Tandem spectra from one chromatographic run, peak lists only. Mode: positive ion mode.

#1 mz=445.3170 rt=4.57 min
pic 77.0389 / 193
pic 79.0562 / 171
pic 91.0562 / 155
pic 93.0759 / 235
pic 105.0721 / 333
pic 107.0894 / 173
pic 115.0539 / 132
pic 117.0757 / 178
pic 119.0884 / 149
pic 121.0686 / 156
pic 128.0653 / 123
pic 131.0896 / 202
pic 142.0827 / 130
pic 143.0815 / 103
pic 145.1058 / 314
pic 155.0836 / 505
pic 157.1059 / 192
pic 159.1227 / 116
pic 169.1055 / 190
pic 171.1191 / 178
pic 185.1356 / 141
pic 195.1195 / 208
pic 197.1354 / 160
pic 207.1260 / 119
pic 217.0368 / 165
pic 265.2162 / 143
pic 276.1962 / 110
pic 445.3188 / 999

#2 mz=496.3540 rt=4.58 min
pic 86.1007 / 395
pic 98.9867 / 46
pic 104.1105 / 371
pic 125.0036 / 228
pic 147.0802 / 22
pic 149.0266 / 26
pic 163.0178 / 37
pic 164.0296 / 21
pic 166.0666 / 85
pic 184.0788 / 999
pic 185.0810 / 45
pic 220.2133 / 23
pic 236.1457 / 35
pic 236.1646 / 26
pic 284.2675 / 21
pic 437.3912 / 41

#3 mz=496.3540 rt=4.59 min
pic 60.0828 / 22
pic 68.0544 / 24
pic 86.0990 / 371
pic 87.1056 / 34
pic 104.1100 / 744
pic 109.1051 / 26
pic 115.0975 / 25
pic 125.0041 / 349
pic 135.0524 / 24
pic 140.1118 / 25
pic 144.1095 / 22
pic 153.1322 / 23
pic 163.0224 / 23
pic 166.0617 / 33
pic 166.0722 / 41
pic 169.1165 / 33
pic 184.0788 / 999
pic 185.0794 / 56
pic 236.1547 / 139
pic 240.2367 / 24
pic 266.2544 / 37
pic 281.2418 / 31
pic 312.2338 / 38
pic 313.2683 / 38
pic 357.8771 / 24
pic 370.1994 / 27
pic 382.1358 / 27
pic 419.2418 / 31

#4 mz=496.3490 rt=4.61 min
pic 85.1033 / 20
pic 86.0993 / 345
pic 98.9873 / 65
pic 104.1102 / 525
pic 105.1125 / 23
pic 125.0028 / 299
pic 166.0703 / 44
pic 184.0789 / 999
pic 185.0802 / 28
pic 313.2825 / 71

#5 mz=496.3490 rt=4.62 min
pic 104.1067 / 27
pic 125.0047 / 206
pic 166.0672 / 68
pic 184.0777 / 999
pic 184.1214 / 39
pic 185.0804 / 39
pic 186.0858 / 26
pic 236.1538 / 50
pic 266.2480 / 20
pic 284.2628 / 22
pic 313.2787 / 39

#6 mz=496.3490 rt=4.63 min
pic 86.1004 / 389
pic 95.0907 / 21
pic 98.9897 / 55
pic 104.1105 / 447
pic 125.0043 / 301
pic 148.0485 / 32
pic 166.0686 / 76
pic 184.0782 / 999
pic 185.0827 / 57
pic 236.1578 / 51
pic 266.2518 / 27
pic 313.2795 / 23

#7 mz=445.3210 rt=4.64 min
pic 93.0738 / 408
pic 105.0737 / 374
pic 117.0778 / 228
pic 119.0921 / 286
pic 131.0930 / 206
pic 132.0887 / 170
pic 133.1037 / 217
pic 139.0841 / 264
pic 143.0862 / 537
pic 145.1102 / 737
pic 155.0908 / 299
pic 157.1062 / 378
pic 169.1102 / 208
pic 171.1093 / 273
pic 171.1232 / 372
pic 179.0941 / 262
pic 180.0965 / 200
pic 181.1067 / 202
pic 183.1190 / 243
pic 185.1352 / 309
pic 193.1054 / 185
pic 208.1230 / 221
pic 235.1595 / 170
pic 237.1700 / 200
pic 330.8205 / 174
pic 347.8234 / 324
pic 383.2697 / 183
pic 445.3264 / 999

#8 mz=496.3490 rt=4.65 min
pic 125.0029 / 264
pic 152.1325 / 21
pic 184.0773 / 999
pic 212.2396 / 21
pic 236.1542 / 73
pic 265.2404 / 25
pic 313.2784 / 23

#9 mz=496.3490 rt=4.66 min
pic 84.0833 / 26
pic 86.0986 / 299
pic 98.9890 / 30
pic 104.1112 / 731
pic 125.0041 / 248
pic 136.9997 / 38
pic 138.0112 / 25
pic 143.0865 / 25
pic 166.0730 / 44
pic 184.0779 / 999
pic 185.0811 / 68
pic 191.0220 / 46
pic 224.2515 / 21
pic 236.1461 / 138
pic 240.2383 / 23
pic 263.1687 / 32
pic 264.2232 / 33
pic 313.2741 / 32
pic 344.9753 / 23
pic 380.4660 / 26
pic 385.9627 / 21
pic 478.3279 / 38

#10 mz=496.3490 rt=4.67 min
pic 104.1083 / 27
pic 125.0035 / 329
pic 166.0647 / 85
pic 184.0761 / 999
pic 214.0927 / 22
pic 236.1511 / 274
pic 310.1458 / 23
pic 313.2836 / 48
pic 314.2771 / 27
pic 409.1030 / 21
pic 480.3781 / 29

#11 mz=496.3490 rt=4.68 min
pic 83.0928 / 39
pic 86.0992 / 210
pic 97.0831 / 26
pic 98.9854 / 75
pic 98.9922 / 22
pic 104.1109 / 384
pic 108.0785 / 28
pic 125.0043 / 307
pic 144.1048 / 30
pic 156.1388 / 27
pic 162.1158 / 22
pic 166.0645 / 90
pic 167.0575 / 23
pic 184.0792 / 999
pic 184.9297 / 85
pic 185.0742 / 35
pic 185.0846 / 30
pic 212.2423 / 29
pic 236.1549 / 426
pic 237.1566 / 24
pic 240.2379 / 24
pic 274.7908 / 28
pic 285.2581 / 37
pic 300.1205 / 25
pic 313.2799 / 29
pic 419.2740 / 26
pic 436.0199 / 30
pic 480.3680 / 24

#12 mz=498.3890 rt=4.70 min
pic 79.0584 / 42
pic 85.0223 / 30
pic 85.0333 / 26
pic 86.0981 / 26
pic 88.0425 / 33
pic 104.1082 / 130
pic 115.0895 / 30
pic 125.0009 / 22
pic 131.0733 / 34
pic 135.1185 / 21
pic 144.0466 / 21
pic 144.0993 / 44
pic 144.1090 / 135
pic 162.1158 / 42
pic 167.0729 / 21
pic 184.0740 / 44
pic 185.0829 / 22
pic 201.1184 / 23
pic 221.1311 / 58
pic 225.1639 / 28
pic 230.2540 / 51
pic 236.1548 / 999
pic 237.1584 / 94
pic 256.2317 / 132
pic 286.1714 / 57
pic 437.3788 / 87
pic 481.3782 / 27
pic 498.3913 / 79

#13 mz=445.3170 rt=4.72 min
pic 79.0527 / 290
pic 81.0747 / 132
pic 91.0592 / 710
pic 93.0728 / 332
pic 95.0896 / 208
pic 96.0900 / 171
pic 105.0745 / 626
pic 107.0906 / 170
pic 117.0740 / 373
pic 119.0911 / 345
pic 129.0719 / 218
pic 131.0888 / 375
pic 143.0902 / 171
pic 145.0937 / 145
pic 145.1062 / 149
pic 153.0698 / 132
pic 159.1210 / 281
pic 169.1069 / 244
pic 171.1246 / 263
pic 181.1077 / 209
pic 182.1082 / 162
pic 183.1226 / 138
pic 185.1372 / 224
pic 195.1223 / 218
pic 249.1793 / 144
pic 277.2009 / 212
pic 347.2019 / 185
pic 445.3223 / 999

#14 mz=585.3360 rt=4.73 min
pic 82.0675 / 233
pic 91.0596 / 399
pic 92.0627 / 195
pic 105.0710 / 176
pic 117.0747 / 280
pic 121.0690 / 697
pic 128.0683 / 999
pic 131.0770 / 186
pic 131.0892 / 455
pic 135.0827 / 173
pic 136.1203 / 202
pic 143.0915 / 631
pic 153.0739 / 193
pic 159.0895 / 330
pic 171.0848 / 186
pic 203.0954 / 227
pic 204.1069 / 398
pic 206.1104 / 218
pic 208.0917 / 171
pic 209.0974 / 592
pic 222.1077 / 280
pic 284.1761 / 321
pic 376.2328 / 289
pic 379.2092 / 201
pic 422.2390 / 357
pic 494.2792 / 203
pic 496.3034 / 212
pic 585.3396 / 477

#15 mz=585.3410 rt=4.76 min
pic 121.0693 / 879
pic 127.0584 / 235
pic 128.0657 / 725
pic 129.0719 / 546
pic 136.1121 / 173
pic 141.0735 / 168
pic 142.0800 / 237
pic 143.0893 / 999
pic 144.0928 / 186
pic 145.0681 / 286
pic 159.0837 / 615
pic 160.1160 / 187
pic 166.0828 / 251
pic 194.0703 / 315
pic 195.0844 / 210
pic 204.1037 / 467
pic 208.0912 / 218
pic 209.1002 / 572
pic 210.1076 / 194
pic 223.1149 / 296
pic 236.1175 / 264
pic 251.1465 / 415
pic 376.2347 / 295
pic 378.2518 / 200
pic 471.2593 / 210
pic 493.2727 / 548
pic 541.3463 / 169
pic 585.3374 / 930

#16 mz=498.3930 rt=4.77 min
pic 88.0263 / 35
pic 99.0822 / 53
pic 103.0420 / 30
pic 131.0707 / 43
pic 144.1043 / 42
pic 145.1096 / 31
pic 174.1416 / 68
pic 182.1222 / 40
pic 185.0829 / 54
pic 194.1186 / 29
pic 206.1238 / 29
pic 224.9986 / 37
pic 236.1551 / 999
pic 237.1561 / 105
pic 244.1544 / 43
pic 256.2416 / 29
pic 297.2040 / 31
pic 300.1775 / 31
pic 313.1732 / 37
pic 323.1566 / 29
pic 346.1833 / 29
pic 354.3040 / 52
pic 436.1266 / 26
pic 436.4056 / 60
pic 437.4058 / 27
pic 452.3999 / 38
pic 480.3666 / 84
pic 498.3898 / 185

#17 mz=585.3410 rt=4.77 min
pic 82.0686 / 136
pic 91.0560 / 606
pic 105.0722 / 244
pic 121.0689 / 999
pic 128.0659 / 761
pic 129.0728 / 463
pic 131.0875 / 287
pic 135.0862 / 155
pic 143.0883 / 634
pic 144.0954 / 210
pic 145.0704 / 190
pic 159.0853 / 589
pic 164.1134 / 207
pic 167.0892 / 207
pic 176.1084 / 132
pic 179.0969 / 184
pic 185.1043 / 236
pic 195.0861 / 246
pic 204.1039 / 513
pic 209.1012 / 400
pic 210.1042 / 162
pic 223.1136 / 205
pic 251.1511 / 234
pic 284.1668 / 329
pic 376.2317 / 194
pic 493.2652 / 139
pic 493.2962 / 383
pic 585.3438 / 519

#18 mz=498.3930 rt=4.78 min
pic 79.0582 / 44
pic 85.0346 / 39
pic 87.0448 / 41
pic 87.0987 / 62
pic 91.0588 / 78
pic 103.0534 / 71
pic 111.1209 / 66
pic 114.0968 / 39
pic 121.1056 / 104
pic 122.0272 / 44
pic 124.9989 / 67
pic 144.1050 / 64
pic 147.0986 / 44
pic 162.1154 / 110
pic 165.0729 / 49
pic 166.0563 / 63
pic 168.9790 / 37
pic 236.1550 / 999
pic 237.1558 / 340
pic 238.1546 / 111
pic 280.1364 / 44
pic 280.1950 / 52
pic 307.1955 / 49
pic 322.0010 / 44
pic 337.2581 / 39
pic 372.0330 / 40
pic 430.2929 / 102
pic 481.3958 / 80

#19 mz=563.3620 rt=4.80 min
pic 70.0693 / 200
pic 91.0594 / 233
pic 105.0714 / 389
pic 115.0605 / 182
pic 119.0863 / 242
pic 121.0688 / 999
pic 128.0672 / 657
pic 129.0733 / 396
pic 131.0903 / 480
pic 141.0699 / 265
pic 142.0831 / 230
pic 143.0904 / 732
pic 145.1040 / 369
pic 159.0865 / 397
pic 160.0813 / 248
pic 180.0988 / 186
pic 181.1087 / 257
pic 182.1131 / 190
pic 188.1103 / 235
pic 195.1190 / 317
pic 204.0942 / 192
pic 208.1268 / 176
pic 209.1021 / 507
pic 210.0962 / 259
pic 223.1154 / 352
pic 223.1549 / 248
pic 251.1508 / 900
pic 252.1537 / 269

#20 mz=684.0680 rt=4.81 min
pic 438.0274 / 22
pic 454.0221 / 132
pic 456.0256 / 25
pic 478.0216 / 67
pic 480.0017 / 999
pic 481.0095 / 187
pic 481.9991 / 416
pic 482.9984 / 69
pic 522.0109 / 143
pic 523.0329 / 31
pic 523.9979 / 68

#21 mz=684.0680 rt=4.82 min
pic 454.0191 / 60
pic 456.0101 / 77
pic 456.0396 / 27
pic 457.0284 / 30
pic 478.0256 / 43
pic 480.0035 / 999
pic 481.0073 / 165
pic 482.0017 / 415
pic 483.0054 / 30
pic 522.0111 / 138
pic 524.0129 / 132

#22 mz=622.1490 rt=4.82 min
pic 292.9858 / 28
pic 293.9963 / 22
pic 305.9936 / 40
pic 376.0668 / 999
pic 377.0712 / 231
pic 377.1052 / 27
pic 378.0594 / 42
pic 378.0811 / 34
pic 394.0749 / 82
pic 418.0830 / 174
pic 419.0743 / 29
pic 420.0754 / 73
pic 458.1339 / 37
pic 461.0923 / 26

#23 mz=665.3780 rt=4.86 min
pic 79.0568 / 69
pic 143.0904 / 102
pic 200.0787 / 65
pic 203.0564 / 145
pic 212.1596 / 81
pic 233.1015 / 69
pic 308.2022 / 67
pic 389.2542 / 69
pic 391.2575 / 65
pic 441.3206 / 856
pic 442.3231 / 259
pic 443.3164 / 122
pic 443.3361 / 352
pic 444.3219 / 79
pic 457.2476 / 92
pic 462.7236 / 65
pic 485.3094 / 954
pic 486.3157 / 223
pic 487.3359 / 261
pic 487.4787 / 207
pic 537.2023 / 90
pic 540.3145 / 86
pic 598.0181 / 98
pic 603.3801 / 148
pic 621.3867 / 684
pic 622.3875 / 136
pic 648.3763 / 96
pic 665.3808 / 999

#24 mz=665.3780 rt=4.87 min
pic 67.0587 / 81
pic 136.0669 / 80
pic 143.0856 / 92
pic 158.0635 / 151
pic 158.0959 / 228
pic 169.1074 / 61
pic 178.1048 / 83
pic 190.1120 / 130
pic 203.0592 / 300
pic 227.1207 / 64
pic 252.2180 / 99
pic 283.0642 / 92
pic 410.6781 / 81
pic 411.2573 / 93
pic 411.7328 / 62
pic 441.3145 / 580
pic 442.3250 / 263
pic 443.3371 / 164
pic 485.3078 / 633
pic 486.3176 / 645
pic 487.3144 / 308
pic 488.3104 / 168
pic 488.7836 / 128
pic 603.3811 / 81
pic 621.3868 / 356
pic 621.4153 / 195
pic 622.3746 / 190
pic 665.3732 / 999

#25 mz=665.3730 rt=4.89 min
pic 169.1216 / 102
pic 182.1212 / 110
pic 185.0467 / 91
pic 197.1093 / 119
pic 203.0571 / 149
pic 223.1568 / 76
pic 299.1238 / 93
pic 322.0432 / 232
pic 323.1518 / 98
pic 389.2626 / 297
pic 403.2217 / 97
pic 440.2986 / 93
pic 441.2893 / 78
pic 441.3259 / 327
pic 442.2305 / 80
pic 442.3206 / 118
pic 454.2325 / 113
pic 471.2393 / 84
pic 478.0584 / 80
pic 485.3152 / 397
pic 486.3087 / 99
pic 487.3234 / 85
pic 496.2597 / 82
pic 591.1795 / 97
pic 621.3885 / 264
pic 622.4026 / 130
pic 623.4022 / 115
pic 665.3703 / 999

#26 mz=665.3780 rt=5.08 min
pic 105.1107 / 84
pic 130.9491 / 129
pic 162.1007 / 120
pic 182.1156 / 91
pic 203.0556 / 450
pic 204.1135 / 79
pic 256.1531 / 88
pic 426.9408 / 131
pic 441.3287 / 539
pic 441.5110 / 140
pic 442.3090 / 106
pic 443.0335 / 82
pic 443.3203 / 139
pic 443.3521 / 235
pic 454.3886 / 206
pic 459.3303 / 224
pic 459.3481 / 84
pic 478.1084 / 84
pic 485.3110 / 179
pic 487.3262 / 138
pic 503.3292 / 109
pic 518.2828 / 138
pic 603.3698 / 102
pic 604.3837 / 152
pic 621.3546 / 224
pic 621.3895 / 122
pic 622.4090 / 102
pic 665.3790 / 999

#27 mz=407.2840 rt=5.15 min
pic 57.0312 / 39
pic 59.9945 / 148
pic 79.0593 / 128
pic 116.0562 / 635
pic 121.0643 / 33
pic 123.0799 / 37
pic 140.9735 / 37
pic 144.0801 / 81
pic 160.0923 / 52
pic 168.0470 / 129
pic 172.1200 / 999
pic 173.1246 / 115
pic 176.0756 / 32
pic 178.1291 / 79
pic 186.0624 / 45
pic 210.0727 / 32
pic 218.1127 / 40
pic 223.1411 / 57
pic 234.0640 / 36
pic 238.0553 / 241
pic 239.0511 / 60
pic 240.2250 / 41
pic 257.1215 / 37
pic 264.9148 / 119
pic 290.1512 / 69
pic 311.0385 / 35
pic 349.2162 / 36
pic 361.2949 / 45

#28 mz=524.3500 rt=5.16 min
pic 71.0728 / 24
pic 81.0742 / 55
pic 93.0743 / 23
pic 99.0686 / 23
pic 114.0939 / 999
pic 115.0286 / 31
pic 115.1016 / 77
pic 126.0021 / 36
pic 157.0822 / 30
pic 184.0784 / 126
pic 270.0232 / 27
pic 278.8245 / 24
pic 299.2662 / 26
pic 313.2802 / 129
pic 314.2857 / 73
pic 314.2996 / 23
pic 315.2992 / 27
pic 348.1446 / 23
pic 350.2460 / 24
pic 358.1715 / 26
pic 376.0695 / 28
pic 393.0724 / 27
pic 396.1400 / 50
pic 397.1458 / 39
pic 414.1174 / 69
pic 425.7944 / 132
pic 439.9956 / 24
pic 481.3286 / 25

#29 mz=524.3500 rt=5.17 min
pic 81.0757 / 33
pic 84.0841 / 31
pic 86.0968 / 51
pic 95.0920 / 73
pic 104.1116 / 31
pic 106.0751 / 40
pic 114.0944 / 999
pic 115.0961 / 28
pic 121.0395 / 44
pic 132.1055 / 44
pic 141.0730 / 63
pic 142.1359 / 50
pic 156.9796 / 31
pic 162.9758 / 27
pic 183.1174 / 31
pic 184.0800 / 151
pic 210.1114 / 31
pic 227.8851 / 42
pic 272.0413 / 31
pic 297.1183 / 29
pic 307.0717 / 30
pic 308.1046 / 28
pic 313.2811 / 232
pic 314.2872 / 44
pic 350.0774 / 51
pic 397.1472 / 29
pic 443.8267 / 34
pic 481.3536 / 44

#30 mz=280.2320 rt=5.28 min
pic 67.0573 / 416
pic 69.0690 / 152
pic 79.0584 / 305
pic 80.0601 / 83
pic 81.0729 / 878
pic 82.0793 / 161
pic 91.0581 / 457
pic 93.0727 / 123
pic 95.0879 / 999
pic 96.0929 / 92
pic 100.0390 / 78
pic 105.0722 / 172
pic 105.9600 / 56
pic 107.0881 / 101
pic 109.1057 / 134
pic 115.0547 / 123
pic 120.0858 / 56
pic 144.0927 / 94
pic 145.0880 / 74
pic 145.1030 / 69
pic 148.0888 / 56
pic 149.0244 / 67
pic 153.9290 / 65
pic 159.1203 / 54
pic 180.9290 / 110
pic 196.9118 / 78
pic 198.9339 / 101
pic 216.9517 / 61

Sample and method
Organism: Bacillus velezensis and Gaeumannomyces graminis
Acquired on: Xevo G2 Q-Tof
Preparation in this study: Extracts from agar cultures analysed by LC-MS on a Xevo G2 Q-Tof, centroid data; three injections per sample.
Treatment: co-culture with G. graminis
Setting: interaction zone
Dataset: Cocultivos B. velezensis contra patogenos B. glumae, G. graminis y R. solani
